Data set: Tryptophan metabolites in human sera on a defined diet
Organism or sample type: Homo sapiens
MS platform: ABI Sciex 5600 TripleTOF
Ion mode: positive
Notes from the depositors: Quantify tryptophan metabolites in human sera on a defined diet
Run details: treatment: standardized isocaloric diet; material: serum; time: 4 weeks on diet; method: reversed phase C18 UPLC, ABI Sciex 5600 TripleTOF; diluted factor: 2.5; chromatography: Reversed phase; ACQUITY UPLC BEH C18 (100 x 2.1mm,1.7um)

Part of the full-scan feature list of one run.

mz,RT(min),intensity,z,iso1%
112.086,5.18,8.4e1,-,-
152.085,5.18,7.7e1,-,-
84.951,5.18,6.7e1,-,-
190.071,5.22,4.8e2,-,-
70.996,5.22,1.1e2,-,-
113.117,5.22,9.4e1,-,-
68.998,5.22,7.3e1,-,-
170.135,5.22,5.7e1,-,-
72.942,5.25,3.8e2,-,-
79.006,5.25,1.1e2,-,-
183.122,5.29,6.2e2,-,-
225.139,5.29,3.2e2,-,-
243.150,5.29,2.8e2,-,-
108.971,5.29,5.7e1,-,-
138.070,5.33,1.4e2,-,-
135.057,5.33,1.3e2,-,-
133.041,5.33,8.9e1,-,-
235.122,5.37,7.6e1,-,-
185.946,5.37,7.1e1,-,-
121.112,5.37,6.5e1,-,-
150.143,5.37,6.0e1,-,-
104.018,5.37,5.7e1,-,-
123.091,5.41,7.9e2,-,-
169.104,5.41,6.0e2,-,-
95.094,5.41,2.5e2,-,-
105.079,5.41,1.6e2,-,-
132.113,5.41,1.6e2,-,-
138.001,5.41,9.6e1,-,-
121.075,5.41,6.0e1,-,-
125.072,5.41,5.7e1,-,-
223.193,5.52,7.6e1,-,-
268.136,5.52,7.4e1,-,-
169.103,5.56,1.1e3,-,-
151.091,5.56,4.7e2,-,-
327.117,5.56,1.1e2,-,-
79.059,5.60,5.3e2,-,-
231.149,5.60,5.2e2,-,-
91.061,5.60,3.3e2,-,-
93.077,5.60,2.7e2,-,-
303.178,5.60,1.9e2,-,-
267.151,5.60,1.5e2,-,-
100.121,5.60,1.4e2,-,-
233.122,5.60,9.5e1,-,-
143.122,5.60,9.1e1,-,-
367.346,5.60,6.6e1,-,-
179.090,5.64,2.8e2,-,-
234.009,5.64,2.3e2,-,-
167.093,5.64,1.2e2,-,-
141.081,5.64,7.6e1,-,-
211.167,5.68,4.5e2,-,-
114.982,5.68,4.1e2,-,-
157.982,5.68,3.5e2,-,-
84.003,5.68,2.0e2,-,-
181.108,5.68,1.3e2,-,-
128.082,5.68,8.9e1,-,-
149.075,5.68,8.8e1,-,-
215.996,5.68,7.9e1,-,-
178.143,5.68,6.2e1,-,-
145.944,5.71,1.1e3,-,-
195.933,5.71,9.3e2,-,-
98.969,5.71,8.7e2,-,-
186.977,5.71,8.6e2,-,-
258.050,5.71,7.0e2,-,-
115.974,5.71,6.8e2,-,-
97.973,5.71,5.7e2,-,-
128.964,5.71,5.6e2,-,-
123.093,5.71,5.4e2,-,-
159.979,5.71,4.8e2,-,-
141.001,5.71,4.6e2,-,-
234.118,5.71,4.2e2,-,-
156.982,5.71,4.1e2,-,-
220.137,5.71,3.8e2,1,25
300.180,5.71,3.6e2,-,-
130.062,5.71,3.6e2,-,-
241.280,5.71,3.3e2,1,16
341.137,5.71,3.2e2,-,-
147.130,5.71,3.1e2,-,-
124.097,5.71,3.1e2,-,-
94.973,5.71,3.1e2,-,-
239.117,5.71,2.9e2,-,-
140.107,5.71,2.8e2,-,-
101.949,5.71,2.5e2,-,-
149.107,5.71,2.5e2,-,-
209.139,5.71,2.3e2,-,-
257.166,5.71,2.2e2,-,-
171.016,5.71,2.2e2,-,-
225.139,5.71,2.1e2,-,-
155.019,5.71,2.1e2,-,-
121.112,5.71,1.9e2,-,-
163.092,5.71,1.9e2,-,-
138.069,5.71,1.8e2,-,-
465.505,5.71,1.7e2,-,-
181.140,5.71,1.7e2,-,-
167.935,5.71,1.7e2,-,-
261.161,5.71,1.7e2,-,-
148.950,5.71,1.6e2,-,-
202.129,5.71,1.6e2,-,-
84.051,5.71,1.6e2,-,-
195.122,5.71,1.5e2,-,-
158.019,5.71,1.5e2,-,-
129.983,5.71,1.5e2,-,-
86.103,5.71,1.4e2,-,-
125.976,5.71,1.4e2,-,-
119.967,5.71,1.3e2,-,-
182.981,5.71,1.3e2,-,-
162.014,5.71,1.3e2,-,-
109.075,5.71,1.2e2,-,-
351.349,5.71,1.2e2,-,-
135.939,5.71,1.2e2,-,-
99.957,5.71,1.1e2,-,-
84.952,5.71,1.1e2,-,-
143.949,5.71,1.0e2,-,-
142.001,5.71,1.0e2,-,-
100.941,5.71,9.7e1,-,-
218.954,5.71,9.5e1,-,-
207.973,5.71,9.2e1,-,-
108.970,5.71,9.0e1,-,-
139.053,5.71,7.6e1,-,-
271.147,5.75,4.2e2,-,-
213.136,5.75,2.6e2,-,-
145.968,5.75,1.3e2,-,-
99.052,5.75,9.5e1,-,-
174.097,5.75,5.7e1,-,-
196.152,5.79,7.5e2,-,-
139.126,5.79,3.9e2,-,-
142.980,5.79,2.4e2,-,-
187.081,5.79,2.3e2,-,-
279.192,5.79,2.0e2,-,-
259.180,5.79,1.9e2,-,-
137.074,5.79,1.6e2,-,-
115.096,5.79,1.3e2,-,-
113.070,5.79,1.0e2,-,-
121.076,5.79,9.6e1,-,-
237.198,5.79,9.4e1,-,-
174.132,5.79,9.2e1,-,-
167.051,5.79,6.8e1,-,-
116.984,5.83,1.2e2,-,-
163.957,5.83,8.6e1,-,-
98.068,5.83,6.6e1,-,-
113.973,5.87,6.7e2,-,-
151.090,5.87,6.4e2,-,-
183.121,5.87,6.0e2,-,-
353.360,5.87,5.8e2,-,-
208.967,5.87,5.6e2,-,-
193.104,5.87,4.1e2,-,-
173.097,5.87,3.6e2,-,-
311.243,5.87,3.3e2,-,-
123.092,5.87,3.0e2,-,-
335.166,5.87,2.9e2,-,-
141.105,5.87,2.7e2,-,-
181.104,5.87,2.6e2,-,-
127.052,5.87,2.4e2,-,-
212.906,5.87,2.3e2,-,-
154.103,5.87,2.2e2,-,-
303.921,5.87,2.1e2,-,-
110.970,5.87,2.0e2,-,-
87.950,5.87,1.9e2,-,-
176.991,5.87,1.9e2,-,-
98.992,5.87,1.7e2,-,-
121.039,5.87,1.6e2,-,-
184.981,5.87,1.6e2,-,-
131.962,5.87,1.5e2,-,-
85.948,5.87,1.5e2,-,-
115.950,5.87,1.4e2,-,-
218.892,5.87,1.4e2,-,-
266.168,5.87,1.4e2,-,-
100.084,5.87,1.3e2,-,-
143.094,5.87,1.3e2,-,-
196.935,5.87,1.3e2,-,-
95.058,5.87,1.2e2,-,-
105.964,5.87,1.2e2,-,-
132.975,5.87,1.1e2,-,-
172.116,5.87,1.1e2,-,-
201.030,5.87,1.0e2,-,-
131.941,5.87,8.2e1,-,-
101.068,5.87,7.2e1,-,-
150.143,5.87,5.8e1,-,-
149.038,5.91,5.4e2,-,-
333.229,5.91,4.9e2,-,-
55.937,5.91,4.2e2,-,-
104.079,5.91,1.0e2,-,-
53.847,5.91,9.9e1,-,-
253.210,5.91,9.0e1,-,-
85.001,5.91,8.2e1,-,-
143.048,5.91,7.0e1,-,-
79.005,5.91,6.6e1,-,-
135.056,5.94,1.2e2,-,-
210.959,5.94,9.9e1,-,-
82.020,5.94,6.2e1,-,-
131.131,5.98,7.4e1,-,-
157.101,6.02,2.4e2,-,-
141.082,6.02,1.9e2,-,-
289.096,6.02,1.6e2,-,-
102.962,6.02,7.8e1,-,-
137.109,6.06,6.5e2,-,-
67.059,6.06,6.2e2,-,-
95.093,6.06,2.8e2,-,-
111.090,6.06,2.5e2,-,-
217.215,6.06,1.8e2,-,-
210.112,6.06,1.3e2,-,-
